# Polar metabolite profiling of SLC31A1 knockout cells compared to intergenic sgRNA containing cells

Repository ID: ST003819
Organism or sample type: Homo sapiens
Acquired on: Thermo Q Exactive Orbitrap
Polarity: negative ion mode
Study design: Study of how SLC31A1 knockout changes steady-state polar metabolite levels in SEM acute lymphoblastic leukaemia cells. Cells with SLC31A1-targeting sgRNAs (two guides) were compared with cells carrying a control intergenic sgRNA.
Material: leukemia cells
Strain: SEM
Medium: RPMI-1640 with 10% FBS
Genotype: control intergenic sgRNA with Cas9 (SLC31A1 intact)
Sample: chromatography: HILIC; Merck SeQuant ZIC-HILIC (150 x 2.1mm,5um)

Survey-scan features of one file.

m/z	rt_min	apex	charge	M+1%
325.058	9.31	4.2e5	-	-
313.113	9.31	4.2e5	-	-
171.030	9.31	3.9e5	-	-
153.019	9.31	3.4e5	-	-
345.995	9.31	3.2e5	-	-
343.067	9.31	2.5e5	-	-
312.037	9.31	1.5e5	-	-
277.037	9.31	1.3e5	-	-
121.041	9.31	1.3e5	-	-
130.087	9.31	9.5e4	-	-
142.999	9.31	8.9e4	-	-
307.048	9.33	1.3e6	-	-
261.061	9.33	1.2e6	1	11
121.029	9.33	5.5e5	-	-
242.067	9.33	1.6e5	-	-
146.059	9.33	1.4e5	-	-
478.069	9.33	1.3e5	-	-
335.095	9.33	9.5e4	-	-
319.027	9.33	8.8e4	-	-
299.041	9.33	8.7e4	-	-
371.047	9.33	8.6e4	-	-
119.035	9.35	8.8e5	-	-
292.058	9.35	3.4e5	-	-
130.999	9.35	2.7e5	-	-
197.999	9.35	2.6e5	-	-
787.121	9.35	1.7e5	-	-
125.036	9.35	1.0e5	-	-
294.993	9.35	9.1e4	-	-
339.036	9.35	8.9e4	-	-
153.987	9.35	8.7e4	-	-
76.970	9.37	1.3e6	-	-
218.067	9.37	8.5e5	1	14
95.980	9.37	6.6e5	-	-
219.051	9.37	4.2e5	-	-
189.040	9.37	3.5e5	-	-
141.019	9.37	2.9e5	-	-
109.041	9.37	1.5e5	-	-
173.046	9.37	1.3e5	-	-
363.038	9.37	1.2e5	-	-
316.981	9.37	9.3e4	-	-
